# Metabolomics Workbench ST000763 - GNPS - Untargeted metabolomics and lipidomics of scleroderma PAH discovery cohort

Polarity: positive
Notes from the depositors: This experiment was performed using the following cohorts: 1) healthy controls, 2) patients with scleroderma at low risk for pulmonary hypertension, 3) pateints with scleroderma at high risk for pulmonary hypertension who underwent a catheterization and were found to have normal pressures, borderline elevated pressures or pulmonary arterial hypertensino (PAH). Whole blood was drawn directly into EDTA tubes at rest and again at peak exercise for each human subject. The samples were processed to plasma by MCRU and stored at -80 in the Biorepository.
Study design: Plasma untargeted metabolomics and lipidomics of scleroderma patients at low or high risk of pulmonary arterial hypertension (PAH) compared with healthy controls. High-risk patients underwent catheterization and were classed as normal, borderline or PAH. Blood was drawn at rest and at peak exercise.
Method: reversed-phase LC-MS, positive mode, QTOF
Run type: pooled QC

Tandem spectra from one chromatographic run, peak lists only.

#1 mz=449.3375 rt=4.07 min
    449.338|1.00
    389.001|0.03
    350.345|0.10
    265.139|0.02
    59.063|0.53

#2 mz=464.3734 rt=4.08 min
    464.372|1.00
    447.116|0.18
    355.069|0.51
    343.010|0.09
    283.070|0.06
    281.054|0.14
    281.041|0.08
    267.001|0.04
    147.063|0.04
    74.099|0.73

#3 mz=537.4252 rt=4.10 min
    537.425|1.00
    520.135|0.04
    479.200|0.03
    477.332|0.10
    433.288|0.03
    417.155|0.04
    282.060|0.07
    151.075|0.02
    121.067|0.02
    59.063|0.19

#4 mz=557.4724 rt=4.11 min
    539.452|0.40
    437.442|1.00
    435.257|0.48
    413.256|0.35
    372.233|0.22
    371.226|0.77
    88.115|0.11

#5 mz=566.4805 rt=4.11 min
    479.378|0.19
    369.351|1.00
    88.113|0.11

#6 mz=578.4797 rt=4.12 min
    578.481|0.93
    561.485|0.62
    543.477|0.15
    525.470|0.05
    479.372|1.00
    461.365|0.16
    419.357|0.26
    391.324|0.06
    348.177|0.04
    335.258|0.05
    321.244|0.05
    307.232|0.04
    293.210|0.05
    265.182|0.05
    153.056|0.04
    100.113|0.07

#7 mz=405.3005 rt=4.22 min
    322.221|1.00
    238.909|0.12
    149.021|0.97
    127.152|0.09
    71.085|0.27
    57.074|0.24

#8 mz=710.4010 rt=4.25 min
    710.407|1.00
    665.425|0.07
    665.362|0.43
    665.330|0.38
    650.143|0.22
    621.394|0.05
    545.267|0.33
    531.276|0.18
    441.195|0.41
    429.182|0.08
    411.178|0.30
    307.113|0.21
    237.166|0.20
    235.143|0.14
    133.065|0.27
    119.087|0.11
    119.080|0.06
    100.110|0.12

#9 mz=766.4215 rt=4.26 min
    766.418|1.00
    749.339|0.09
    748.405|0.04
    706.396|0.07
    667.354|0.48
    667.314|0.09
    547.257|0.16
    533.273|0.06
    442.201|0.06
    413.185|0.04
    412.200|0.06
    307.117|0.09
    238.169|0.06
    134.071|0.06
    133.067|0.10
    119.085|0.09
    101.113|0.13
    100.111|0.13

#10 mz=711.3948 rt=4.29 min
    711.398|1.00
    666.351|0.08
    653.341|0.04
    651.165|0.04
    650.135|0.02
    649.301|0.02
    612.426|0.02
    612.413|0.01
    532.276|0.02
    531.285|0.01
    486.961|0.01
    414.203|0.01
    316.310|0.01
    307.123|0.01
    184.073|0.01
    119.084|0.01
    100.114|0.01
    59.063|0.06

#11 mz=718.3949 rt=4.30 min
    718.397|1.00
    701.276|0.06
    701.214|0.13
    701.202|0.10
    656.291|0.15
    656.148|0.10
    619.329|0.10
    619.187|0.19
    618.199|0.05
    618.174|0.10
    617.175|0.12
    604.202|0.07
    601.524|0.05
    598.299|0.10
    595.396|0.05
    184.068|0.08
    100.112|0.13
    83.087|0.03

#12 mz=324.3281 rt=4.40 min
    324.326|1.00
    306.221|0.05
    289.251|0.02
    289.206|0.02
    289.165|0.04
    282.183|0.07
    282.145|0.07
    279.095|0.16
    241.177|0.03
    241.082|0.03
    223.149|0.02
    223.110|0.25
    201.042|0.07
    198.126|0.02
    181.060|0.06
    154.085|0.03
    139.013|0.07
    84.084|0.03

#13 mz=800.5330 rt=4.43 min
    782.564|1.00
    720.546|0.09
    184.074|0.22

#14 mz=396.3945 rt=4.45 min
    396.395|0.93
    379.267|0.06
    338.350|0.11
    59.064|1.00

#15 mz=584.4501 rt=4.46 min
    584.446|1.00
    567.423|0.06
    567.393|0.04
    549.446|0.04
    549.393|0.03
    540.331|0.04
    504.365|0.04
    485.322|0.06
    462.269|0.05
    434.294|0.03
    434.270|0.04
    371.226|0.03
    371.205|0.03
    360.320|0.05
    223.149|0.05
    177.090|0.30
    133.068|0.05
    100.114|0.03

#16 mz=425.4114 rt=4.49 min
    408.347|0.06
    326.287|0.13
    88.114|0.49
    88.076|1.00

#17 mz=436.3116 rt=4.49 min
    436.310|0.40
    419.310|0.14
    419.163|1.00
    391.286|0.24
    376.293|0.20
    279.147|0.05
    167.032|0.05
    149.023|0.19

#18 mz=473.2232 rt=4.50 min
    473.222|0.49
    417.160|1.00
    361.098|0.09
    305.034|0.05
    229.003|0.05
    165.031|0.04
    147.117|0.04
    147.020|0.12

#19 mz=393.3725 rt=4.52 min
    393.371|0.79
    310.191|0.07
    280.161|0.29
    169.039|0.23
    168.039|0.07
    168.029|0.07
    167.035|0.12
    151.029|0.54
    150.027|0.80
    149.022|1.00
    122.038|0.04
    109.102|0.40
    81.074|0.06
    67.056|0.07
    57.073|0.09

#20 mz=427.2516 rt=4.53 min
    427.248|1.00
    344.979|0.11
    329.149|0.05
    247.057|0.11
    179.005|0.28
    164.987|0.30
    101.109|0.01
    100.111|0.04

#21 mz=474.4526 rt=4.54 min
    418.163|1.00
    417.159|0.22
    362.101|0.09
    361.097|0.04
    165.030|0.04
    147.020|0.11

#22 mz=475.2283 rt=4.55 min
    475.226|0.58
    419.164|1.00
    418.163|0.30
    417.157|0.05
    363.099|0.10
    229.002|0.04
    165.033|0.05
    147.018|0.07

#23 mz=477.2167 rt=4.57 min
    477.217|0.05
    417.159|1.00
    361.096|0.38
    335.177|0.56
    305.032|0.15
    279.115|0.31
    271.205|0.19
    243.176|0.04
    223.051|0.19
    215.141|0.10

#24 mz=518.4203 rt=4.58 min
    518.420|1.00
    473.316|0.37
    419.321|0.03
    417.256|0.09
    417.161|0.51
    361.196|0.35
    305.134|0.09
    279.117|0.03
    102.092|0.09
    100.114|0.50
    83.086|0.04

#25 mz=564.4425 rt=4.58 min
    564.447|1.00
    240.100|0.02
    184.073|0.01
    124.997|0.02
    104.107|0.04
    100.112|0.01
    86.099|0.02

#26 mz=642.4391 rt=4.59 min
    642.437|0.58
    625.408|1.00
    625.325|0.61
    568.264|0.06
    513.199|0.07
    512.185|0.07
    505.354|0.19
    487.337|0.13
    385.302|0.13
    239.236|0.07
    119.086|0.21

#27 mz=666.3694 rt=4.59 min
    666.369|0.93
    621.311|1.00
    565.246|0.09
    509.187|0.11

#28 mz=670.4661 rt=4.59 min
    670.474|1.00
    653.444|0.04
    625.405|0.26
    625.329|0.05
    119.086|0.17

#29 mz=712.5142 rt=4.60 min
    712.511|0.69
    694.386|0.29
    694.366|1.00
    643.289|0.23
    625.402|0.11
    621.312|0.37
    92.071|0.04
    88.113|0.58
    88.082|0.04

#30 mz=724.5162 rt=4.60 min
    724.513|1.00
    683.236|0.98
    667.199|0.06
    625.405|0.07
    623.318|0.43
    622.325|0.04
    622.306|0.10
    621.322|0.06
    510.204|0.04
    184.076|0.17
    103.132|0.09
    103.090|0.05
    102.129|0.33
    101.117|0.04
    100.113|0.09

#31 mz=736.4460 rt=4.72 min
    676.417|0.12
    623.311|0.12
    622.317|0.09
    621.312|0.23
    279.030|0.04
    116.143|1.00
    116.107|0.28

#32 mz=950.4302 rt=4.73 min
    950.444|0.40
    638.343|0.40
    621.313|1.00
    565.242|0.07

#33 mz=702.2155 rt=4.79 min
    702.216|1.00
    685.186|0.04
    667.178|0.15
    445.122|0.40
    429.091|0.43
    371.103|0.58
    355.071|0.65
    341.018|0.29
    315.095|0.04
    297.084|0.10
    281.052|0.20
    267.000|0.12
    223.064|0.15
    207.032|0.05
    184.074|0.05

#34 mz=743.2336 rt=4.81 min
    743.240|1.00
    699.203|0.01
    683.486|0.02
    683.309|0.08
    681.090|0.02
    646.976|0.02
    639.178|0.01
    638.987|0.05
    559.491|0.05
    100.114|0.01
    59.063|0.16

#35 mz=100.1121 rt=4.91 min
    100.115|0.76
    83.088|0.76
    55.058|1.00

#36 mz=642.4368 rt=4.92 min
    642.439|0.58
    625.460|0.05
    625.409|1.00
    625.304|0.05
    505.338|0.05
    385.297|0.10
    105.071|0.11

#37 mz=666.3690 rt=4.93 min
    666.367|1.00
    621.310|0.87
    565.249|0.06
    509.185|0.12

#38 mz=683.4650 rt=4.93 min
    683.461|1.00
    624.335|0.03
    623.444|0.03
    623.426|0.02
    623.315|0.31
    622.350|0.01
    622.318|0.06
    610.291|0.02
    554.210|0.03
    511.194|0.07
    510.182|0.05
    336.194|0.02
    279.109|0.01
    59.062|0.08

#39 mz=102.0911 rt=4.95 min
    102.093|0.80
    74.099|0.09
    60.084|0.24
    60.048|1.00
    58.068|0.14

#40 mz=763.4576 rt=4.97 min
    763.458|0.33
    703.303|0.07
    616.175|0.58
    143.155|1.00

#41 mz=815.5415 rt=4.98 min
    815.535|1.00
    798.522|0.04
    781.541|0.08
    755.457|0.06
    701.557|0.03
    686.400|0.02
    686.380|0.19
    683.567|0.02
    683.548|0.02
    658.405|0.03
    658.379|0.06
    630.312|0.03
    519.299|0.03
    496.298|0.02
    219.176|0.20
    203.141|0.01
    184.072|0.02
    163.111|0.04

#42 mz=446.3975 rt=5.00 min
    429.366|0.34
    428.395|1.00
    428.376|0.70
    363.283|0.05
    292.199|0.14
    165.089|0.84
    139.071|0.06
    137.092|0.13
    100.118|0.16
    97.100|0.08

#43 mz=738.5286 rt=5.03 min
    707.537|0.09
    707.495|0.04
    699.514|0.04
    698.523|0.31
    697.526|1.00
    697.269|0.09
    639.441|0.05
    638.461|0.23
    555.392|0.06
    515.456|0.08
    514.462|0.08
    185.077|0.10
    184.074|0.59
    119.089|0.06
    118.122|0.10
    100.110|0.08
    88.113|0.09
    86.098|0.05

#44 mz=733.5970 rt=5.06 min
    733.598|0.16
    675.545|1.00
    184.074|0.29

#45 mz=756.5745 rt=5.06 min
    738.597|0.14
    698.523|1.00
    638.446|0.09
    545.532|0.08
    545.509|0.54
    545.485|0.06
    515.456|0.08
    299.271|0.06
    285.265|0.14
    243.212|0.05
    191.180|0.14
    187.149|0.05
    185.071|0.09
    184.089|0.07
    184.071|0.43
    149.134|0.04
    109.107|0.07
    104.108|0.07

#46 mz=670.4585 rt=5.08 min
    670.462|0.61
    653.440|1.00
    653.412|0.06
    653.393|0.09
    653.367|0.11
    519.372|0.55
    501.346|0.29
    385.292|0.28
    239.236|0.26
    221.221|0.05
    135.085|0.04
    119.085|0.22

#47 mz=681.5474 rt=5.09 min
    681.551|1.00
    639.315|0.02
    622.477|0.30
    621.311|0.24
    565.251|0.04
    565.226|0.02
    509.179|0.06
    498.487|0.17

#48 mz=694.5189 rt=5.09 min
    694.518|1.00
    664.977|0.11
    654.404|0.02
    628.383|0.02
    602.983|0.01
    579.537|0.25
    492.480|0.07
    474.485|0.02
    474.475|0.03
    474.458|0.04
    448.786|0.02
    444.220|0.01
    286.942|0.02
    74.099|0.02

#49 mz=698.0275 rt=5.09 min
    698.026|0.07
    639.457|0.21
    638.455|1.00
    515.471|0.13
    514.461|0.64

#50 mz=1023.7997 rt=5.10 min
    1023.797|0.92
    1005.651|0.41
    843.626|0.12
    725.586|0.15
    697.531|0.74
    675.570|0.33
    675.546|1.00
    638.460|0.07
    638.439|0.16
    519.513|0.14
    519.492|0.17
    518.490|0.42
    262.254|0.11
    184.072|0.14

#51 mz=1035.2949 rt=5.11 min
    1035.302|0.59
    698.531|0.40
    698.506|0.12
    697.532|1.00
    639.453|0.18
    638.461|0.10
    638.448|0.12
    514.458|0.10

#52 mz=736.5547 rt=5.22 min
    736.552|0.26
    678.507|1.00
    184.074|0.22

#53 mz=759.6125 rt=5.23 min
    759.605|0.22
    701.561|1.00
    184.074|0.28

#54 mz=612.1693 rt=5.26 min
    612.166|0.73
    595.138|0.17
    371.104|0.05
    355.071|1.00
    299.050|0.06
    297.083|0.60
    281.050|1.00
    223.061|0.26
    207.031|0.17

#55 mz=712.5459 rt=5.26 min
    712.540|0.96
    701.557|1.00
    701.516|0.05
    695.527|0.07
    683.003|0.04
    664.497|0.08
    664.469|0.33
    653.482|0.07
    540.478|0.29
    518.490|0.07
    184.073|0.45

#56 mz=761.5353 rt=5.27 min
    744.459|0.19
    740.458|0.10
    731.513|0.26
    723.538|0.21
    703.571|1.00
    703.532|0.07
    702.571|0.26
    702.549|0.06
    701.999|0.10
    688.384|0.06
    680.430|0.05
    664.470|0.17
    632.339|0.16
    616.177|0.13
    540.489|0.05
    219.173|0.25
    185.074|0.10
    184.072|0.36

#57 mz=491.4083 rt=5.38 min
    392.288|0.06
    101.118|0.37
    100.113|1.00
    84.088|0.07
    83.088|0.16

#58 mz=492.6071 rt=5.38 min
    475.295|0.19
    447.348|0.58
    434.299|0.05
    429.374|1.00
    419.228|0.14
    363.176|0.21
    307.116|0.07
    289.177|0.12
    165.091|0.07
    149.025|0.13
    141.167|0.07
    102.129|0.22
    101.114|0.21
    100.113|0.23
    99.119|0.04

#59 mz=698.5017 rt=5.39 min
    698.510|1.00
    653.470|0.03
    653.452|0.01
    653.431|0.14
    653.412|0.02
    519.391|0.02
    515.445|0.02
    413.328|0.02
    385.305|0.01
    385.286|0.02
    383.273|0.02
    129.057|0.01
    119.086|0.12

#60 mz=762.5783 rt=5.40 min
    762.578|0.60
    704.520|1.00
    184.071|0.24

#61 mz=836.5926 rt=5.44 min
    836.588|0.32
    778.538|1.00
    184.073|0.13

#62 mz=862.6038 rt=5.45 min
    862.603|0.17
    804.558|1.00
    602.522|0.07
    184.074|0.12

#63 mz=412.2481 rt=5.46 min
    412.243|0.98
    100.113|1.00
    83.085|0.19
    55.054|0.14

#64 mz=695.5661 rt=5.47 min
    695.564|1.00
    636.494|0.35
    580.540|0.38
    512.492|0.23
    488.472|0.03
    184.070|0.04

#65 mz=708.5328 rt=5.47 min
    708.539|1.00
    691.398|0.21
    678.998|0.03
    678.976|0.03
    621.353|0.04
    621.337|0.04
    621.309|0.10
    506.482|0.05
    488.494|0.10
    346.007|0.02
    335.179|0.04
    184.074|0.09
    88.112|0.22
    88.075|0.07

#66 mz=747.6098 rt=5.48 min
    747.603|1.00
    689.558|0.87
    184.073|0.48

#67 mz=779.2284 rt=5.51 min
    779.230|1.00
    752.516|0.11
    744.199|0.07
    744.178|0.06
    731.538|0.07
    730.536|0.09
    448.121|0.06
    447.123|0.07
    430.095|0.06
    374.099|0.08
    373.099|0.12
    372.103|0.10
    371.103|0.07
    358.070|0.07
    357.069|0.10
    356.071|0.09
    355.069|0.07
    184.073|0.08

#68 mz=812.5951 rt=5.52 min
    754.538|1.00
    184.072|0.14

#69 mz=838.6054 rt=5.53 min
    838.596|0.34
    780.551|1.00
    753.525|0.18
    184.073|0.13

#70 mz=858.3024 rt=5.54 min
    427.240|0.36
    184.071|0.31
    100.113|1.00
    74.098|0.22

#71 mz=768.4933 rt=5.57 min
    768.484|1.00
    709.418|0.38
    627.520|0.02
    585.419|0.05
    310.307|0.08
    184.073|0.49
    162.957|0.04

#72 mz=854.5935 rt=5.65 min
    837.553|0.11
    577.521|1.00
    184.074|0.61

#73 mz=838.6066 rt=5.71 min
    838.603|0.23
    780.553|1.00
    184.073|0.12

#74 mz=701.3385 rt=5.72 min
    184.073|1.00
